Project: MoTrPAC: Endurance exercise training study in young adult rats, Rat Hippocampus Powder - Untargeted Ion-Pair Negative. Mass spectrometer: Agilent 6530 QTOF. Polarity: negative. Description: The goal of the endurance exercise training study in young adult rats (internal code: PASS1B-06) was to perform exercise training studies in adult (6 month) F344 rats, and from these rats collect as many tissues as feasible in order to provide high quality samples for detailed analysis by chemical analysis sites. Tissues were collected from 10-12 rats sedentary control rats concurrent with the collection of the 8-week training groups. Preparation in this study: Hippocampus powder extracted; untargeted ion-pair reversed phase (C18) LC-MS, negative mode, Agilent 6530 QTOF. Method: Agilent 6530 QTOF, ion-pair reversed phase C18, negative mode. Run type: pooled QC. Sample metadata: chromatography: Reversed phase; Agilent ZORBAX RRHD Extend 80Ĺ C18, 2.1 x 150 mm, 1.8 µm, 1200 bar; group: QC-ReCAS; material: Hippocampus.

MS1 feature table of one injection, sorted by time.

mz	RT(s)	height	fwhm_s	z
846.059	831	1.2e3	7	-
722.033	831	1.2e3	16	-
714.042	831	1.1e3	11	-
859.038	831	9.6e2	5	-
896.083	831	8.9e2	9	-
942.074	831	7.3e2	14	-
408.282	832	2.0e3	6	-
841.043	832	1.4e3	15	-
849.052	832	1.3e3	6	-
679.018	832	1.0e3	9	-
492.256	832	9.7e2	6	-
1002.123	832	9.5e2	7	-
918.062	832	9.0e2	23	-
649.018	832	8.9e2	11	-
925.064	832	8.1e2	19	-
976.094	832	6.8e2	8	-
496.306	833	1.5e3	9	-
804.054	833	1.1e3	8	-
865.050	833	1.0e3	13	-
551.325	833	9.2e2	6	-
367.213	834	1.9e3	6	-
898.052	834	1.3e3	13	-
779.033	834	1.1e3	9	-
831.045	834	1.0e3	6	-
873.066	834	1.0e3	9	-
878.077	834	9.6e2	9	-
847.054	834	9.3e2	9	-
858.073	834	9.1e2	7	-
1069.033	834	8.2e2	10	-
961.042	834	7.7e2	14	-
673.027	835	1.1e3	7	-
818.061	835	9.7e2	13	-
930.055	835	9.2e2	10	-
790.056	835	9.1e2	7	-
915.060	835	7.0e2	10	-
970.069	835	6.9e2	10	-
840.065	836	1.2e3	18	-
820.065	836	1.2e3	11	-
663.030	836	1.1e3	13	-
717.025	836	1.1e3	9	-
855.066	836	9.7e2	5	-
697.026	836	9.6e2	14	-
900.071	836	9.2e2	12	-
724.030	836	7.7e2	10	-
411.250	837	2.2e3	6	-
869.057	837	1.2e3	9	-
1081.054	837	1.1e3	6	-
742.054	837	1.0e3	5	-
812.020	837	1.0e3	6	-
773.027	837	9.9e2	10	-
683.019	837	9.4e2	9	-
859.046	837	9.3e2	6	-
989.061	837	6.9e2	7	-
893.043	838	1.1e3	9	-
551.031	838	1.1e3	16	-
828.043	838	1.1e3	11	-
848.059	838	1.1e3	15	-
728.033	838	9.9e2	10	-
814.042	838	9.7e2	12	-
1005.031	838	9.4e2	12	-
808.047	838	9.2e2	11	-
1144.057	838	9.0e2	7	-
916.066	838	8.8e2	17	-
948.067	838	8.5e2	9	-
928.065	838	7.3e2	8	-
971.063	838	6.6e2	6	-
888.078	839	1.0e3	12	-
595.994	839	1.0e3	24	-
922.062	839	1.0e3	6	1
894.066	839	9.5e2	13	-
926.074	839	9.3e2	10	-
825.038	839	8.9e2	9	-
713.030	839	8.7e2	12	-
886.068	839	8.0e2	15	-
1165.926	839	7.9e2	6	-
469.278	839	7.8e2	10	-
1180.064	839	6.8e2	4	-
982.026	840	1.1e3	12	-
1053.041	840	1.0e3	19	-
546.263	840	1.0e3	18	-
401.337	840	1.0e3	10	-
100.935	840	8.6e2	9	-
909.044	840	8.1e2	11	-
969.043	840	7.9e2	6	-
754.033	840	7.9e2	6	-
902.068	840	7.1e2	6	-
868.065	841	2.1e3	68	-
1003.047	841	1.1e3	9	-
891.030	841	9.9e2	6	-
528.474	841	8.8e2	16	-
904.057	841	8.4e2	14	-
816.040	841	8.1e2	8	-
959.058	841	8.1e2	11	-
797.033	841	8.1e2	11	-
1016.076	841	6.9e2	7	-
1021.044	842	1.4e3	14	-
1033.045	842	1.2e3	22	-
1103.059	842	1.1e3	18	-
804.059	842	1.1e3	11	-
838.052	842	9.7e2	8	-
